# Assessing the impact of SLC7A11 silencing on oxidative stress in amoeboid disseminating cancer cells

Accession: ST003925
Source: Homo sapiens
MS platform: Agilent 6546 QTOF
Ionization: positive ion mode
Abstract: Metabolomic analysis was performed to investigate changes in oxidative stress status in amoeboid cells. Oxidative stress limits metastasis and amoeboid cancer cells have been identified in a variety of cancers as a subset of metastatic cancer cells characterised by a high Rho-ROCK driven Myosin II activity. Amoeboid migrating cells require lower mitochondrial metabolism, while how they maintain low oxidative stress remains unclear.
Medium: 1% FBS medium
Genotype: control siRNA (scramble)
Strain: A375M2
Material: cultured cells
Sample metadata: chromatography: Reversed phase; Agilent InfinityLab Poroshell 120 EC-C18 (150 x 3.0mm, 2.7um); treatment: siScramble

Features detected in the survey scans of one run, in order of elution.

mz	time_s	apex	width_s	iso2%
300.070	578	8.8e3	13	-
307.098	578	7.7e3	12	-
1137.337	578	7.6e3	9	32
128.070	578	7.2e3	12	-
800.090	578	6.9e3	13	-
758.108	578	6.8e3	12	-
932.086	578	6.8e3	13	-
954.070	578	6.7e3	12	-
272.184	578	6.5e3	5	-
421.166	578	6.4e3	7	-
121.050	578	5.7e3	56	-
156.065	578	5.5e3	6	-
289.210	578	5.3e3	4	-
757.120	578	5.0e3	12	-
779.107	578	4.8e3	14	52
584.185	578	4.7e3	10	-
358.104	578	4.5e3	14	-
158.026	579	2.0e4	12	-
287.068	579	1.8e4	11	-
455.157	579	1.7e4	11	-
212.036	579	8.7e3	13	-
261.089	579	8.2e3	7	-
317.235	579	8.2e3	4	-
275.566	579	6.9e3	12	-
386.550	579	6.8e3	13	-
1115.356	579	6.8e3	10	-
416.109	579	5.8e3	12	-
169.096	579	5.6e3	5	-
633.463	579	5.5e3	5	-
1137.351	579	5.3e3	10	-
113.005	579	5.2e3	10	-
540.175	579	4.8e3	9	-
405.523	580	1.0e4	13	-
290.580	580	7.6e3	12	-
521.254	580	7.4e3	5	-
775.096	580	6.3e3	12	-
127.072	580	6.0e3	31	-
624.129	580	5.9e3	14	-
599.136	580	5.6e3	13	-
277.078	581	1.3e4	5	-
986.002	581	6.7e3	13	-
816.054	581	6.1e3	13	-
147.091	582	1.8e4	6	-
569.221	582	1.4e4	5	-
266.137	582	4.7e3	5	-
127.072	583	6.6e3	22	-
283.071	583	6.3e3	6	-
134.099	583	6.0e3	62	-
319.170	583	4.7e3	5	-
278.905	584	6.0e3	31	-
251.101	585	1.3e4	7	-
171.112	585	9.7e3	4	-
118.122	585	7.0e3	5	-
326.115	585	5.9e3	9	-
476.304	586	1.5e4	5	-
429.142	586	1.2e4	7	-
109.942	586	8.4e3	83	-
497.234	586	6.8e3	5	-
246.169	586	6.7e3	6	-
206.928	586	5.6e3	12	-
282.903	586	4.5e3	14	-
302.891	587	7.8e3	79	-
396.885	587	6.9e3	15	-
478.807	587	4.7e3	23	-
213.072	587	4.5e3	8	-
102.091	588	5.1e3	7	-
118.946	589	7.9e3	77	-
264.130	589	7.6e3	5	-
117.930	590	1.3e4	133	-
212.088	590	1.0e4	5	-
136.930	590	1.0e4	27	-
376.891	590	9.9e3	128	-
200.928	590	7.1e3	89	-
565.279	590	6.4e3	5	-
289.160	590	4.5e3	18	-
619.411	591	9.2e3	5	-
158.968	591	7.0e3	61	-
410.816	591	6.2e3	90	-
472.790	591	5.2e3	41	-
136.061	591	5.1e3	41	-
195.112	592	8.1e3	8	-
632.785	592	6.2e3	36	-
613.247	593	1.6e4	6	-
103.955	593	5.6e3	22	-
269.111	594	1.3e4	6	-
233.890	594	5.4e3	21	-
300.215	595	1.4e4	5	-
218.938	595	1.2e4	94	-
169.096	595	7.6e3	6	-
239.124	595	4.7e3	7	-
498.800	595	4.5e3	8	-
520.330	596	1.4e4	5	-
110.008	596	6.4e3	89	-
541.259	596	4.8e3	5	-
334.221	597	1.4e4	6	-
414.839	597	6.6e3	90	-
580.165	598	2.1e4	5	-
429.141	598	1.1e4	5	-
416.225	598	5.3e3	11	-
255.943	598	5.2e3	88	-
